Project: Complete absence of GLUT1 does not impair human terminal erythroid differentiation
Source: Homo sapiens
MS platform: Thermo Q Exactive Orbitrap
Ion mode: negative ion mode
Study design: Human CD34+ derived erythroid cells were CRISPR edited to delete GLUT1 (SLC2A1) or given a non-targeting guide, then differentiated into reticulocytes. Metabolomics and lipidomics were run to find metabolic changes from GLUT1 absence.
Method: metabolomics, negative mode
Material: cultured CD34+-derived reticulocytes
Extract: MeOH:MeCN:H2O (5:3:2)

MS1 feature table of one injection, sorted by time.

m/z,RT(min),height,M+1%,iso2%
256.903,0.68,9.9e3,-,-
552.928,0.68,9.7e3,-,-
540.871,0.68,7.9e3,-,-
362.950,0.68,7.3e3,-,-
406.893,0.68,7.3e3,-,-
434.885,0.68,7.1e3,-,-
622.874,0.68,7.1e3,-,-
442.956,0.68,6.9e4,11,8
508.985,0.68,6.7e4,14,-
485.003,0.68,6.1e4,-,-
620.978,0.68,5.4e4,17,-
606.962,0.68,5.2e4,-,-
619.020,0.68,4.3e4,-,-
551.032,0.68,4.3e4,-,-
590.988,0.68,4.2e4,-,-
567.006,0.68,4.0e4,-,-
634.993,0.68,4.0e4,-,-
210.007,0.68,3.3e4,-,-
702.981,0.68,3.1e4,-,-
568.964,0.68,2.9e4,-,-
674.950,0.68,2.6e4,-,-
578.931,0.68,2.6e4,-,-
687.007,0.68,2.4e4,-,-
486.961,0.68,2.3e4,-,-
716.996,0.68,2.1e4,-,-
580.959,0.68,1.9e4,-,-
418.974,0.68,1.9e4,-,-
413.003,0.68,1.5e4,-,-
680.895,0.68,1.3e4,-,-
636.890,0.68,1.2e4,-,-
694.910,0.68,1.2e4,-,-
598.892,0.68,1.2e4,-,-
338.905,0.68,1.1e4,-,-
472.884,0.68,1.1e4,-,-
516.888,0.68,1.0e4,-,-
666.880,0.68,9.2e3,-,-
746.925,0.68,9.1e3,-,-
570.860,0.68,8.6e3,-,-
461.116,0.68,7.9e3,-,-
512.940,0.68,7.7e3,-,-
624.896,0.68,7.0e3,-,-
472.921,0.68,6.7e3,-,-
584.939,0.68,6.2e3,-,-
256.236,0.68,6.2e3,-,-
320.997,0.69,7.2e4,11,-
510.943,0.69,4.9e4,-,-
494.969,0.69,4.7e4,-,-
480.954,0.69,3.3e4,-,-
554.948,0.69,3.1e4,-,-
562.957,0.69,2.3e4,-,-
650.968,0.69,2.2e4,-,-
660.935,0.69,2.1e4,-,-
548.941,0.69,1.4e4,-,-
582.980,0.69,1.4e4,-,-
756.954,0.69,1.2e4,-,-
398.987,0.69,1.2e4,-,-
770.969,0.69,1.1e4,-,-
644.962,0.69,1.1e4,-,-
664.983,0.69,1.0e4,-,-
800.958,0.69,9.8e3,-,-
742.940,0.69,9.4e3,-,-
502.873,0.69,9.4e3,-,-
728.924,0.69,8.6e3,-,-
324.890,0.69,8.4e3,-,-
630.945,0.69,7.9e3,-,-
570.924,0.69,7.1e3,-,-
428.940,0.70,5.1e4,-,-
605.004,0.70,4.5e4,-,-
496.928,0.70,3.9e4,-,-
592.946,0.70,3.6e4,-,-
576.972,0.70,3.4e4,-,-
688.966,0.70,2.7e4,-,-
636.952,0.70,2.6e4,-,-
472.945,0.70,2.5e4,-,-
526.917,0.70,2.5e4,-,-
390.943,0.70,2.4e4,-,-
540.933,0.70,2.3e4,-,-
672.992,0.70,2.3e4,-,-
404.958,0.70,2.2e4,-,-
622.936,0.70,2.2e4,-,-
458.930,0.70,2.0e4,-,-
376.927,0.70,1.9e4,-,-
564.915,0.70,1.9e4,-,-
690.924,0.70,1.7e4,-,-
646.919,0.70,1.6e4,-,-
500.977,0.70,1.5e4,-,-
444.914,0.70,1.5e4,-,-
784.984,0.70,1.2e4,-,-
576.951,0.70,1.2e4,-,-
732.971,0.70,1.1e4,-,-
384.972,0.70,1.1e4,-,-
308.940,0.70,1.1e4,-,-
632.903,0.70,9.5e3,-,-
786.942,0.70,9.4e3,-,-
772.929,0.70,8.9e3,-,-
758.912,0.70,8.7e3,-,-
478.974,0.70,7.7e3,-,-
480.990,0.70,7.6e3,-,-
542.892,0.70,5.0e3,-,-
398.951,0.71,4.4e4,-,-
224.978,0.71,4.2e4,-,-
114.988,0.71,1.7e4,-,-
562.936,0.71,8.8e3,-,-
494.949,0.71,8.8e3,-,-
546.961,0.71,8.2e3,-,-
410.987,0.71,7.9e3,-,-
630.922,0.71,7.3e3,-,-
144.972,0.71,7.3e3,-,-
560.978,0.71,7.2e3,-,-
578.909,0.71,5.6e3,-,-
414.925,0.72,3.3e4,-,-
210.962,0.72,3.2e4,-,-
331.000,0.72,3.2e4,-,-
482.912,0.72,2.6e4,-,-
466.938,0.72,2.2e4,-,-
608.921,0.72,1.9e4,-,-
512.901,0.72,1.8e4,-,-
594.905,0.72,1.7e4,-,-
396.971,0.72,1.3e4,-,-
662.893,0.72,9.6e3,-,-
322.955,0.72,9.0e3,-,-
428.976,0.72,8.2e3,-,-
534.925,0.72,8.1e3,-,-
618.887,0.72,7.4e3,-,-
648.877,0.72,7.2e3,-,-
482.948,0.72,6.6e3,-,-
564.894,0.72,6.5e3,-,-
338.867,0.72,6.1e3,-,-
518.930,0.72,6.0e3,-,-
332.922,0.73,4.4e4,-,-
316.984,0.73,3.3e4,-,-
248.996,0.73,3.3e4,-,-
166.993,0.73,2.8e4,-,-
384.935,0.73,2.0e4,-,-
400.909,0.73,1.8e4,-,-
362.912,0.73,1.8e4,-,-
382.956,0.73,1.7e4,-,-
332.958,0.73,1.3e4,-,-
580.889,0.73,1.3e4,-,-
548.920,0.73,1.2e4,-,-
314.969,0.73,1.2e4,-,-
430.899,0.73,1.2e4,-,-
498.886,0.73,1.1e4,-,-
550.899,0.73,1.1e4,-,-
468.896,0.73,1.1e4,-,-
534.904,0.73,1.1e4,-,-
294.924,0.73,1.1e4,-,-
400.945,0.73,9.2e3,-,-
264.971,0.73,9.2e3,-,-
414.961,0.73,9.1e3,-,-
566.873,0.73,8.8e3,-,-
480.933,0.73,8.4e3,-,-
450.943,0.73,8.3e3,-,-
246.981,0.73,6.9e3,-,-
670.879,0.73,6.8e3,-,-
618.865,0.73,6.6e3,-,-
412.946,0.73,6.2e3,-,-
484.907,0.73,6.1e3,-,-
496.907,0.73,5.8e3,-,-
634.862,0.73,5.5e3,-,-
528.875,0.73,5.3e3,-,-
266.933,0.73,5.1e3,-,-
474.880,0.73,4.7e3,-,-
264.934,0.74,6.3e4,-,-
196.946,0.74,3.4e4,-,-
550.878,0.74,8.2e3,-,-
632.881,0.74,6.1e3,-,-
686.853,0.74,5.8e3,-,-
688.811,0.74,5.4e3,-,-
68.994,0.74,4.0e3,-,-
234.981,0.75,3.9e4,-,-
280.908,0.75,1.3e4,-,-
398.930,0.75,1.0e4,-,-
374.906,0.75,9.7e3,-,-
588.877,0.75,9.6e3,-,-
602.892,0.75,9.4e3,-,-
466.917,0.75,8.9e3,-,-
484.871,0.75,6.8e3,-,-
536.884,0.75,6.3e3,-,-
420.870,0.75,5.7e3,-,-
658.823,0.75,5.7e3,-,-
458.905,0.75,5.4e3,-,-
270.880,0.75,4.5e3,-,-
566.853,0.75,4.1e3,-,-
494.886,0.75,3.9e3,-,-
370.956,0.76,1.3e4,-,-
348.896,0.76,1.2e4,-,-
356.940,0.76,1.1e4,-,-
416.883,0.76,9.6e3,-,-
181.975,0.76,7.7e3,-,-
656.865,0.76,7.3e3,-,-
578.848,0.76,6.5e3,-,-
662.808,0.76,6.2e3,-,-
392.877,0.76,5.3e3,-,-
572.902,0.76,4.8e3,-,-
262.955,0.76,4.8e3,-,-
338.888,0.76,4.6e3,-,-
648.794,0.76,4.4e3,-,-
360.928,0.76,4.3e3,-,-
430.874,0.76,3.7e3,-,-
302.969,0.77,3.7e4,-,-
520.889,0.77,1.4e4,-,-
422.912,0.77,1.0e4,-,-
574.861,0.77,8.3e3,-,-
438.943,0.77,7.5e3,-,-
470.891,0.77,6.7e3,-,-
594.822,0.77,6.5e3,-,-
672.838,0.77,6.5e3,-,-
510.860,0.77,6.4e3,-,-
606.808,0.77,6.3e3,-,-
552.837,0.77,6.1e3,-,-
620.824,0.77,6.1e3,-,-
644.844,0.77,5.6e3,-,-
566.828,0.77,5.1e3,-,-
460.864,0.77,5.0e3,-,-
730.798,0.77,4.8e3,-,-
412.883,0.77,4.8e3,-,-
294.937,0.77,4.3e3,-,-
362.885,0.77,4.1e3,-,-
288.953,0.78,3.8e4,-,-
300.953,0.78,2.5e4,-,-
344.896,0.78,1.4e4,-,-
506.873,0.78,1.2e4,-,-
386.930,0.78,1.2e4,-,-
250.955,0.78,1.1e4,-,-
428.857,0.78,9.7e3,-,-
580.806,0.78,8.4e3,-,-
322.914,0.78,7.8e3,-,-
334.917,0.78,7.3e3,-,-
504.915,0.78,6.8e3,-,-
590.835,0.78,6.7e3,-,-
224.952,0.78,6.6e3,-,-
490.900,0.78,6.6e3,-,-
376.902,0.78,6.4e3,-,-
444.890,0.78,5.9e3,-,-
498.841,0.78,4.9e3,-,-
346.912,0.78,3.9e3,-,-
528.792,0.78,3.6e3,-,-
220.965,0.79,6.1e4,-,-
354.925,0.79,3.4e4,-,-
368.940,0.79,2.5e4,-,-
318.943,0.79,1.9e4,-,-
438.886,0.79,1.7e4,-,-
210.936,0.79,1.6e4,-,-
452.902,0.79,1.4e4,-,-
522.847,0.79,1.2e4,-,-
536.863,0.79,1.2e4,-,-
138.055,0.79,1.2e4,-,-
292.940,0.79,1.2e4,-,-
604.851,0.79,1.1e4,-,-
294.898,0.79,9.8e3,-,-
436.928,0.79,9.7e3,-,-
400.889,0.79,8.4e3,-,-
454.917,0.79,8.0e3,-,-
330.943,0.79,7.6e3,-,-
402.904,0.79,7.5e3,-,-
290.924,0.79,7.1e3,-,-
564.832,0.79,6.3e3,-,-
424.907,0.79,6.1e3,-,-
442.873,0.79,6.1e3,-,-
440.902,0.79,6.1e3,-,-
482.891,0.79,5.7e3,-,-
388.888,0.79,5.6e3,-,-
526.835,0.79,5.5e3,-,-
508.868,0.79,5.3e3,-,-
426.899,0.79,5.0e3,-,-
268.895,0.79,5.0e3,-,-
424.928,0.79,4.6e3,-,-
612.838,0.79,4.5e3,-,-
480.871,0.79,4.4e3,-,-
630.828,0.79,4.4e3,-,-
592.831,0.79,4.4e3,-,-
484.849,0.79,4.3e3,-,-
270.892,0.79,3.7e3,-,-
620.799,0.79,3.5e3,-,-
370.899,0.79,2.6e4,-,-
304.927,0.79,2.2e4,-,-
278.924,0.79,1.9e4,-,-
384.915,0.79,1.8e4,-,-
129.974,0.79,1.7e4,-,-
276.908,0.79,1.7e4,-,-
454.860,0.79,1.2e4,-,-
360.870,0.79,1.2e4,-,-
180.066,0.79,1.1e4,-,-
468.876,0.79,9.7e3,-,-
494.852,0.79,7.8e3,-,-
358.912,0.79,6.9e3,-,-
538.821,0.79,6.8e3,-,-
226.910,0.79,6.7e3,-,-
280.921,0.79,6.7e3,-,-
346.892,0.79,6.5e3,-,-
512.818,0.79,6.2e3,-,-
560.882,0.79,6.2e3,-,-
562.840,0.79,6.1e3,-,-
546.866,0.79,5.9e3,-,-
212.933,0.79,5.8e3,-,-
458.847,0.79,5.6e3,-,-
408.933,0.79,4.8e3,-,-
596.780,0.79,4.8e3,-,-
514.815,0.79,4.7e3,-,-
536.838,0.79,4.2e3,-,-
476.920,0.79,4.1e3,-,-
286.938,0.80,4.9e4,-,-
302.911,0.80,3.4e4,-,-
236.939,0.80,2.2e4,-,-
292.882,0.80,1.4e4,-,-
326.930,0.80,1.3e4,-,-
372.914,0.80,1.0e4,-,-
198.074,0.80,9.6e3,-,-
210.918,0.80,9.2e3,-,-
374.885,0.80,6.4e3,-,-
278.905,0.80,6.3e3,-,-
316.901,0.80,6.2e3,-,-
182.967,0.80,5.8e3,-,-
362.867,0.80,5.6e3,-,-
576.856,0.80,5.3e3,-,-
510.826,0.80,5.1e3,-,-
468.850,0.80,4.7e3,-,-
244.897,0.80,4.4e3,-,-
544.850,0.80,4.1e3,-,-
146.045,0.80,3.8e3,-,-
386.873,0.81,1.3e4,-,-
270.900,0.81,1.0e4,-,-
496.845,0.81,7.7e3,-,-
426.865,0.81,7.2e3,-,-
320.901,0.81,7.2e3,-,-
217.029,0.81,7.2e3,-,-
308.856,0.81,6.8e3,-,-
356.919,0.81,6.7e3,-,-
340.945,0.81,6.7e3,-,-
332.875,0.81,6.5e3,-,-
252.913,0.81,6.3e3,-,-
484.824,0.81,4.8e3,-,-
414.879,0.81,4.1e3,-,-
282.853,0.81,3.8e3,-,-
524.843,0.81,3.7e3,-,-
260.871,0.81,3.7e3,-,-
550.795,0.81,3.4e3,-,-
462.905,0.81,3.1e3,-,-
208.920,0.82,2.8e4,-,-
130.086,0.82,2.3e4,-,-
410.891,0.82,9.0e3,-,-
120.926,0.82,8.6e3,-,-
444.831,0.82,7.3e3,-,-
266.879,0.82,4.1e3,-,-
414.903,0.82,3.8e3,-,-
456.856,0.82,3.8e3,-,-
490.879,0.82,2.9e3,-,-
432.894,0.82,2.9e3,-,-
574.840,0.82,2.8e3,-,-
152.977,0.83,4.1e4,-,-
118.929,0.83,2.6e4,-,-
316.927,0.83,2.0e4,-,-
224.895,0.83,1.6e4,-,-
74.960,0.83,1.5e4,-,-
128.979,0.83,1.3e4,-,-
248.913,0.83,1.1e4,-,-
130.956,0.83,1.0e4,-,-
154.927,0.83,8.1e3,-,-
306.898,0.83,7.3e3,-,-
114.979,0.83,6.7e3,-,-
76.957,0.83,6.7e3,-,-
294.879,0.83,6.5e3,-,-
394.917,0.83,5.8e3,-,-
154.061,0.83,5.0e3,-,-
482.866,0.83,4.3e3,-,-
552.811,0.83,4.1e3,-,-
476.863,0.83,3.9e3,-,-
416.838,0.83,3.7e3,-,-
384.888,0.83,3.7e3,-,-
402.846,0.83,3.5e3,-,-
634.757,0.83,3.4e3,-,-
352.903,0.83,3.4e3,-,-
348.849,0.83,3.2e3,-,-
235.927,0.83,3.1e3,-,-
240.881,0.83,3.0e3,-,-
466.834,0.83,2.9e3,-,-
534.821,0.83,2.7e3,-,-
318.885,0.84,1.7e4,-,-
342.904,0.84,1.3e4,-,-
108.901,0.84,9.4e3,-,-
478.879,0.84,7.2e3,-,-
324.914,0.84,7.1e3,-,-
96.921,0.84,5.9e3,-,-
264.913,0.84,5.7e3,-,-
470.833,0.84,5.5e3,-,-
330.859,0.84,4.5e3,-,-
398.847,0.84,3.9e3,-,-
314.885,0.84,3.3e3,-,-
232.965,0.85,2.8e4,-,-
358.878,0.85,8.1e3,-,-
376.844,0.85,6.0e3,-,-
142.948,0.85,5.3e3,-,-
327.061,0.85,5.2e3,-,-
400.862,0.85,4.8e3,-,-
448.868,0.85,4.7e3,-,-
560.824,0.85,4.2e3,-,-
127.013,0.85,4.2e3,-,-
180.930,0.85,3.4e3,-,-
287.941,0.85,2.6e3,-,-
